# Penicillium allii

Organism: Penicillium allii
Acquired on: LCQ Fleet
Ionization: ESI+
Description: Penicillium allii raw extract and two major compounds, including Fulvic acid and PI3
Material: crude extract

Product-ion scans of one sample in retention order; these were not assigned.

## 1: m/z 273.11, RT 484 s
m/z,relative abundance
231.05,100
255.08,59
201.11,22
229.04,12
245.05,9
227.05,8

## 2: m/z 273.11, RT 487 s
m/z,relative abundance
231.03,100
255.14,53
201.07,22
229.07,15
245.14,9
227.06,7

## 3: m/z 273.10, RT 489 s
m/z,relative abundance
231.11,100
229.07,92
255.10,58
245.10,35
201.05,22
227.07,8
233.07,3

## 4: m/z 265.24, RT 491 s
m/z,relative abundance
247.12,100
206.06,55
207.06,29
248.14,16
235.12,12
219.08,12

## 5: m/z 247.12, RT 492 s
m/z,relative abundance
219.06,100
220.04,20
185.03,18
205.06,9
213.11,7
247.12,6
230.30,6
229.16,4
167.14,3

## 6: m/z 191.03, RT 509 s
m/z,relative abundance
163.07,100
135.04,99
123.00,33
144.95,18
119.02,14
176.00,10
147.03,8
191.04,8
149.03,7
66.82,6

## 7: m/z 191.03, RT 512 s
m/z,relative abundance
134.95,100
163.07,83
123.03,30
144.95,20
119.00,12
147.02,12
149.02,12
176.09,10
66.84,8
116.94,5

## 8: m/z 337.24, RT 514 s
m/z,relative abundance
319.23,100
245.05,53
263.04,39

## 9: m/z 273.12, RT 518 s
m/z,relative abundance
229.07,100
245.09,92
231.06,18
189.05,7
233.09,5
255.07,4

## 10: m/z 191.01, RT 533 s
m/z,relative abundance
134.90,100
163.08,73
191.15,60
144.94,25
176.00,17
122.90,7
150.87,7
132.03,6
148.96,6
107.05,4

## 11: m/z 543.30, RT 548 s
m/z,relative abundance
525.30,100
483.26,33
501.28,28
499.30,23
481.26,9
459.27,4

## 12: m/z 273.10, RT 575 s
m/z,relative abundance
245.10,100
229.06,34
231.01,14
189.05,7
233.12,5

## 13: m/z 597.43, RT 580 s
m/z,relative abundance
579.31,100
289.15,35
539.25,19
271.06,16
519.30,14
537.33,6

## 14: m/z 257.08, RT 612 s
m/z,relative abundance
215.08,100
229.05,43
239.04,41
201.09,7
257.03,7
187.07,5
217.06,5
137.00,3

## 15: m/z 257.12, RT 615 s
m/z,relative abundance
215.02,100
239.08,49
229.12,48
257.14,8
201.03,6
187.04,4

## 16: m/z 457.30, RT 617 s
m/z,relative abundance
289.09,100
439.21,12
271.18,11

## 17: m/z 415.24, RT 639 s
m/z,relative abundance
231.03,100
397.27,23
371.23,22
331.15,15
329.16,4
273.17,4

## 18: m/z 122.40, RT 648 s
m/z,relative abundance
110.66,100
101.92,89
110.03,16
122.05,7
80.78,6
103.96,3

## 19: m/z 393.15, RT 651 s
m/z,relative abundance
289.12,100
375.25,26
148.93,14
149.97,10
281.31,9
374.58,8
361.32,6
280.19,6
201.08,6
347.22,5

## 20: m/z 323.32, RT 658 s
m/z,relative abundance
249.08,100
305.15,37
231.08,33

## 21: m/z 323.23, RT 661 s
m/z,relative abundance
249.05,100
305.14,35
231.05,30

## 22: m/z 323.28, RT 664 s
m/z,relative abundance
249.06,100
305.14,36
231.03,32

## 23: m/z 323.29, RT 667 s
m/z,relative abundance
249.07,100
305.13,33
231.03,30

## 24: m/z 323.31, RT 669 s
m/z,relative abundance
249.11,100
305.13,35
231.05,31

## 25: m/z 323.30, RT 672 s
m/z,relative abundance
249.05,100
305.14,37
231.06,31

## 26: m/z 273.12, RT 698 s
m/z,relative abundance
245.08,100
231.13,66
255.05,57
217.03,37
273.16,10
184.91,8
213.01,8
227.16,8
203.14,7
160.85,6

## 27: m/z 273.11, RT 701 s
m/z,relative abundance
245.06,100
231.15,62
255.19,48
217.08,33
273.19,13
213.07,11
161.01,10
203.10,8
226.96,7
185.06,6

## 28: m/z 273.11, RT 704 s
m/z,relative abundance
245.13,100
231.03,96
255.07,67
217.02,41
213.06,12
273.20,10
185.03,10
160.97,9
203.09,9
227.15,8

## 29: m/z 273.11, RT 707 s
m/z,relative abundance
245.13,100
231.02,75
255.16,58
217.16,43
213.00,10
273.14,9
175.05,8
161.01,8
227.14,8
185.04,7

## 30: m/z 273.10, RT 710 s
m/z,relative abundance
245.13,100
231.03,76
255.15,69
217.12,38
229.15,12
160.95,11
213.09,10
273.21,9
227.18,8
203.06,7

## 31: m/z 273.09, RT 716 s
m/z,relative abundance
245.03,100
231.10,87
255.06,66
217.03,38
161.03,16
273.09,13
229.07,13
203.12,9
233.07,7
213.04,7

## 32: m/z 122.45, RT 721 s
m/z,relative abundance
110.72,100
101.84,87
110.03,18
122.15,6
80.81,6

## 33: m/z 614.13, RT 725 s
m/z,relative abundance
289.12,100
271.05,24
596.81,10
357.25,3
298.88,3

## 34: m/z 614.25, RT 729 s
m/z,relative abundance
289.15,100
271.17,22
596.56,17
357.23,8
356.19,6
595.56,5
299.16,5
355.21,4
298.30,4
358.28,4

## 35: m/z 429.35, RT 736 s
m/z,relative abundance
231.06,100
249.05,77
411.27,57

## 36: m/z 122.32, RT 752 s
m/z,relative abundance
110.68,100
101.93,97
110.06,23
80.78,13
122.16,10
103.99,6

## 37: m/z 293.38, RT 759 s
m/z,relative abundance
275.25,100
263.27,21
284.24,11
261.02,9
276.34,8
264.56,3
257.20,3

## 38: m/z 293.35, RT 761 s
m/z,relative abundance
275.29,100
263.22,36
284.24,17
276.36,9
264.33,7
265.16,5
274.57,4
166.97,4
293.01,4
272.87,4

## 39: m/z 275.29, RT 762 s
m/z,relative abundance
257.04,100
247.22,24
213.15,16
229.42,14
191.10,12
233.16,12
145.13,11
173.06,8
185.11,5
239.19,5

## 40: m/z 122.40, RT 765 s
m/z,relative abundance
110.53,100
101.88,84
122.18,11
80.84,6
103.92,3

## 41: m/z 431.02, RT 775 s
m/z,relative abundance
289.17,100
399.08,54
413.36,11
398.47,10
412.48,6
360.07,5
360.97,4
395.38,3

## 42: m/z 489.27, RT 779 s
m/z,relative abundance
429.44,100
453.44,29
411.39,19
454.55,8
399.42,8
471.36,5

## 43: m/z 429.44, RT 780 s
m/z,relative abundance
411.39,100
379.38,44
397.43,38
399.38,31
227.20,27
245.33,16
215.26,10
393.44,9
351.44,8
361.34,8

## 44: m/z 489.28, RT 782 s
m/z,relative abundance
429.41,100
453.46,24
411.38,17
399.36,9
454.56,6

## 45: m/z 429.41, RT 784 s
m/z,relative abundance
411.49,100
379.36,40
397.44,35
399.42,33
227.23,22
245.21,18
215.26,13
361.38,10
393.46,10
187.14,9

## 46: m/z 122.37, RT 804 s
m/z,relative abundance
110.64,100
101.88,69
80.83,12
122.21,6
103.97,3
109.40,3

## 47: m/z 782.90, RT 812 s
m/z,relative abundance
502.63,100
520.71,75
439.53,35
765.62,33
764.37,28
599.89,21
476.67,15
742.19,15
478.09,15
750.62,13

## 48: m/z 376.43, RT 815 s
m/z,relative abundance
302.26,100
293.27,80
358.47,28
209.15,22
292.27,9
275.33,6
210.20,4

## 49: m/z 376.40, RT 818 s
m/z,relative abundance
302.29,100
293.34,77
358.38,25
209.07,20
292.27,10
275.38,5
210.15,4

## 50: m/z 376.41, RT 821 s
m/z,relative abundance
302.29,100
293.25,79
358.38,27
209.10,25
292.25,9
275.30,7
219.09,3
210.10,3

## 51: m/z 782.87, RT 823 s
m/z,relative abundance
502.56,100
765.63,77
764.61,50
520.58,43
605.57,28
750.38,26
715.29,18
767.41,18
599.98,15
616.29,11

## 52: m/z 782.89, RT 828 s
m/z,relative abundance
764.55,100
502.48,75
520.50,65
765.46,47
697.64,25
757.98,25
656.09,22
368.58,18
737.93,18
736.38,17

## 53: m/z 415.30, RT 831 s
m/z,relative abundance
118.99,100
295.23,42
133.01,21
277.11,16
247.17,11
397.40,10
126.95,9
279.21,7
259.18,7
251.29,5

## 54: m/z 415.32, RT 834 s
m/z,relative abundance
118.97,100
295.28,41
277.23,22
132.95,21
247.18,11
397.43,11
126.94,8
279.27,8
251.07,5
259.24,5

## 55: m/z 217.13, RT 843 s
m/z,relative abundance
199.16,100
129.05,82
111.00,34

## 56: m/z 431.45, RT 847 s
m/z,relative abundance
211.06,100
413.42,87
179.01,57
399.46,55
381.46,44
229.27,25
203.23,13
371.44,12
189.17,9
225.19,9

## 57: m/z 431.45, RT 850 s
m/z,relative abundance
413.47,100
381.38,47
211.08,46
399.43,36
229.17,31
179.00,21
371.44,17
189.11,11
225.17,10
251.14,8

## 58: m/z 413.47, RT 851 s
m/z,relative abundance
381.45,100
229.24,42
363.39,13
395.46,13
189.05,8
353.45,7
225.16,6
399.42,6
227.21,5
211.11,4

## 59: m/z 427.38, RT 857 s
m/z,relative abundance
395.33,100
243.19,78
409.37,52
377.37,33
367.45,27
225.22,20
183.03,19
151.02,12
349.35,8
245.29,8

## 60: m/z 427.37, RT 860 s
m/z,relative abundance
395.40,100
243.19,73
409.48,51
367.32,28
377.40,27
225.11,21
182.96,19
151.00,11
349.27,9
215.25,8

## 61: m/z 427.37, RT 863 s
m/z,relative abundance
395.36,100
243.15,73
409.40,47
377.42,27
367.42,24
225.22,20
183.06,18
150.98,11
349.45,9
245.32,8

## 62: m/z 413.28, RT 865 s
m/z,relative abundance
249.06,100
231.11,86
395.26,23

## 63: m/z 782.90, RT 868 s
m/z,relative abundance
502.53,100
520.62,52
697.72,23
765.37,21
493.65,16
270.83,14
452.61,10
746.66,10
708.79,7
599.55,7

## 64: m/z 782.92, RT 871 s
m/z,relative abundance
502.81,100
520.54,36
271.05,17
746.70,17
764.56,15
567.52,10
508.62,9
760.66,9
443.61,8
577.30,6

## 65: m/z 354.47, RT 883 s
m/z,relative abundance
174.94,100
102.87,36
337.21,16
285.16,4
336.48,4

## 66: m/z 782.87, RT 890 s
m/z,relative abundance
502.60,100
520.67,41
523.85,12
764.27,10
736.91,10
597.75,10
765.15,9
389.05,9
443.49,8
368.49,7

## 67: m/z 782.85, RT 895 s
m/z,relative abundance
502.57,100
520.58,75
764.68,41
599.75,20
724.14,20
598.08,19
724.85,16
509.38,16
635.57,12
609.31,11

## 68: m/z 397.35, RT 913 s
m/z,relative abundance
379.39,100
369.35,40
361.44,16
355.42,13
243.19,10
351.44,10
205.08,9
341.41,8
191.12,8
193.10,7

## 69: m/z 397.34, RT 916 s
m/z,relative abundance
379.46,100
369.41,41
191.11,12
361.37,12
323.43,11
243.25,10
341.46,9
351.40,9
313.35,8
355.43,7

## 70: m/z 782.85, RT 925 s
m/z,relative abundance
502.50,100
520.62,32
724.83,20
511.49,10
751.70,9
764.36,8
736.34,7
640.00,7
309.04,7
765.47,6

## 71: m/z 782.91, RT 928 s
m/z,relative abundance
502.65,100
599.63,54
520.53,45
346.96,22
724.79,21
765.80,19
684.90,14
581.42,12
272.05,9
561.77,9

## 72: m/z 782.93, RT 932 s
m/z,relative abundance
520.71,100
502.68,79
623.54,14
606.03,10
746.97,7
599.53,7
724.98,5
739.11,5

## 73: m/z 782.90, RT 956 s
m/z,relative abundance
502.57,100
520.56,42
573.62,17
523.75,14
504.66,13
765.20,12
599.93,10
604.24,9
724.64,8
443.35,8

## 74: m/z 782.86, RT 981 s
m/z,relative abundance
502.54,100
520.48,38
645.33,13
725.02,9
721.49,7
408.33,6
600.10,5

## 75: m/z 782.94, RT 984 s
m/z,relative abundance
520.60,100
502.56,93
765.47,25
599.86,22
427.16,14
522.98,12
746.92,11
714.97,10
289.30,9
646.72,9

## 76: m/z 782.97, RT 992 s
m/z,relative abundance
502.54,100
520.59,69
597.91,16
623.27,13
764.55,13
509.76,10
525.10,8
429.10,7
476.69,6
599.78,6

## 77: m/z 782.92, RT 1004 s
m/z,relative abundance
502.61,100
520.58,45
724.81,25
599.89,25
704.29,10
602.75,7
722.88,7
667.70,7
560.83,6
609.60,6

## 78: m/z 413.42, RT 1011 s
m/z,relative abundance
381.37,100
229.18,49
395.41,28
353.42,22
363.44,16
275.17,11
261.20,11
221.15,7
211.14,6
231.27,6

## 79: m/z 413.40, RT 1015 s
m/z,relative abundance
381.45,100
229.26,42
395.40,24
353.37,22
363.41,17
261.22,11
275.21,11
211.07,6
231.24,5
189.15,5

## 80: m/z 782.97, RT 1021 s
m/z,relative abundance
502.70,100
520.60,64
412.01,19
739.59,12
724.73,12
599.81,10
539.76,8

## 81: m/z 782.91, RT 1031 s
m/z,relative abundance
520.56,100
502.52,67
633.52,29
657.30,11
412.84,6
723.79,6
764.94,6
765.61,6
444.59,5

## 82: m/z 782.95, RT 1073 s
m/z,relative abundance
520.61,100
502.63,87
724.62,22
599.83,16
411.14,8
617.60,5

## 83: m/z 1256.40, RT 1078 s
m/z,relative abundance
1212.36,100
1238.39,52
984.19,39
1213.45,37
1239.50,23
1083.26,21
869.05,19
985.27,12
769.99,8
816.00,6

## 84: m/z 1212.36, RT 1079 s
m/z,relative abundance
940.13,100
1039.25,94
941.17,28
1040.34,17
770.05,15
659.73,13
776.84,11
437.50,8
536.64,7
649.73,6

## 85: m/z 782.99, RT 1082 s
m/z,relative abundance
502.51,100
520.73,80
724.97,12
531.55,11
599.98,11
523.80,11
722.52,10
766.75,8
765.95,7
518.34,7

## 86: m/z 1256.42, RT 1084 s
m/z,relative abundance
1212.40,100
1238.37,45
1213.38,38
984.18,37
1239.48,21
869.02,17
1083.23,17
985.27,13
770.04,7
816.03,6

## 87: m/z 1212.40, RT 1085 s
m/z,relative abundance
940.14,100
1039.27,78
941.09,27
1040.24,22
770.00,16
776.82,11
649.88,10
659.81,9
671.01,8
968.22,7

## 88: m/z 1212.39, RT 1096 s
m/z,relative abundance
940.14,100
1039.22,86
1040.25,36
941.20,32
659.70,13
770.01,12
536.58,10
437.47,8
776.80,7
649.78,7

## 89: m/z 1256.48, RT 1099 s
m/z,relative abundance
1212.37,100
1213.41,52
1238.37,50
984.15,45
1239.46,31
869.02,20
1083.27,19
985.18,15
940.15,9
1084.37,9

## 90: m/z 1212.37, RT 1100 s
m/z,relative abundance
940.18,100
1039.23,87
1040.22,39
941.23,32
659.80,13
770.03,13
536.63,9
776.91,9
437.52,7
815.94,6

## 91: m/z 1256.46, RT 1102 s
m/z,relative abundance
1212.36,100
1238.41,55
1213.48,55
984.18,46
1239.45,27
869.02,24
1083.25,21
985.29,14
770.03,9
1084.36,9

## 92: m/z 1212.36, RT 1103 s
m/z,relative abundance
940.16,100
1039.22,81
941.25,26
1040.29,23
769.98,17
659.81,12
776.86,9
536.57,9
649.80,9
437.48,7

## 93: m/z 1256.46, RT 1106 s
m/z,relative abundance
1212.39,100
1238.42,51
1213.46,50
984.19,41
1239.50,25
1083.27,24
869.05,24
985.30,16
1084.28,8
769.98,8

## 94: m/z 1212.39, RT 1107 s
m/z,relative abundance
940.13,100
1039.25,77
941.17,25
1040.32,21
659.71,13
776.86,11
536.64,10
770.01,8
649.64,8
671.03,6

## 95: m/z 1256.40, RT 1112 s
m/z,relative abundance
1212.39,100
1238.40,56
1213.38,36
984.19,36
1239.40,20
869.09,19
1083.28,16
985.32,10
940.19,8
1084.41,7

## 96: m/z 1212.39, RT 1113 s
m/z,relative abundance
940.18,100
1039.24,94
941.16,25
1040.37,21
776.81,12
659.78,11
770.04,11
437.37,9
649.74,8
671.00,7

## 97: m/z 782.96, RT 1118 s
m/z,relative abundance
502.61,100
520.62,82
739.96,25
747.13,25
331.40,19
599.88,18
759.66,17
669.96,13
739.25,12
685.07,11

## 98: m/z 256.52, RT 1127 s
m/z,relative abundance
101.90,100
87.94,97
116.00,50
172.17,24
186.19,22
144.05,20
130.05,20
158.13,19
200.25,16
214.34,9

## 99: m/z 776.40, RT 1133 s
m/z,relative abundance
503.26,100
741.24,90
299.05,70
429.24,67
355.21,50
371.16,49
445.24,44
519.28,27
359.05,21
740.57,18

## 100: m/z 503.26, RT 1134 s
m/z,relative abundance
298.96,100
415.24,18
281.17,16
358.98,8
282.99,4

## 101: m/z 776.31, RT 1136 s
m/z,relative abundance
741.11,100
503.22,95
299.06,67
429.31,58
371.23,43
355.26,42
445.27,37
359.06,20
519.28,18
281.12,17

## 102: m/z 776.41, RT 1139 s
m/z,relative abundance
503.28,100
741.25,100
429.21,75
299.02,70
371.19,51
355.26,46
445.19,40
358.86,25
519.21,20
281.15,18

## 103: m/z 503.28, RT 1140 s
m/z,relative abundance
298.90,100
281.21,17
415.26,12
358.92,5

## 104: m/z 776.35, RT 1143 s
m/z,relative abundance
741.18,100
503.29,92
298.89,74
429.22,61
371.14,48
355.24,42
445.25,39
358.84,23
519.21,18
281.21,18

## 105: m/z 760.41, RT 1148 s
m/z,relative abundance
371.15,100
355.21,100
445.20,53
429.30,37
285.10,32
358.92,28
269.09,25
372.94,9
325.14,7
341.08,5

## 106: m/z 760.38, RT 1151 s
m/z,relative abundance
371.16,100
355.18,84
445.29,47
429.31,36
285.00,24
269.02,21
359.07,18
325.12,6
373.10,6
358.46,5

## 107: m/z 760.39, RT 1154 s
m/z,relative abundance
371.18,100
355.19,91
445.27,55
429.23,35
358.88,27
285.12,24
269.09,23
373.02,7
325.15,7
341.14,4

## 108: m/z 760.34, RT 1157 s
m/z,relative abundance
371.16,100
355.18,95
445.28,56
429.31,38
285.01,26
359.03,25
269.11,24
372.87,7
325.16,6
358.42,6

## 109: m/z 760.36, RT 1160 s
m/z,relative abundance
371.16,100
355.18,90
445.23,49
429.21,33
285.09,30
358.89,26
269.08,21
325.14,7
373.10,6
341.24,5

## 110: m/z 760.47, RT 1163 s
m/z,relative abundance
371.16,100
355.20,96
445.21,56
429.26,39
285.11,30
358.85,28
269.06,23
325.21,7
373.10,7
341.13,5

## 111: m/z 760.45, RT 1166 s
m/z,relative abundance
371.17,100
355.25,98
445.28,52
429.30,37
285.10,27
269.08,24
359.05,24
372.89,7
325.06,7
341.22,5

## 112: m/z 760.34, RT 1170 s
m/z,relative abundance
355.25,100
371.22,95
445.21,49
429.23,40
285.00,29
359.09,26
269.02,23
325.13,7
373.00,7
358.46,5

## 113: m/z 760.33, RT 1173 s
m/z,relative abundance
371.22,100
355.18,96
445.22,52
429.25,40
285.10,28
358.94,26
269.07,26
325.16,8
341.14,6
373.17,6

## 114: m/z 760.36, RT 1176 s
m/z,relative abundance
371.18,100
355.26,95
445.21,51
429.22,40
285.00,28
358.96,25
269.11,25
325.18,7
373.19,5
267.03,5

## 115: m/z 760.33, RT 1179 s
m/z,relative abundance
355.27,100
371.18,97
445.20,49
429.22,42
285.02,31
358.95,25
269.01,24
372.95,7
325.14,6
341.22,6

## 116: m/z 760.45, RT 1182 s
m/z,relative abundance
355.18,100
371.22,99
445.23,52
429.22,41
285.12,31
358.95,23
269.00,20
325.19,10
372.96,6
341.19,6

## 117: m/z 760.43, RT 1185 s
m/z,relative abundance
371.14,100
355.25,97
445.24,49
429.31,36
358.87,28
285.03,27
269.00,23
325.02,6
373.01,5
267.09,5

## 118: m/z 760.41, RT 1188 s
m/z,relative abundance
371.17,100
355.27,97
445.23,45
429.27,39
285.05,28
269.04,25
358.94,24
325.16,8
373.05,5
341.20,5
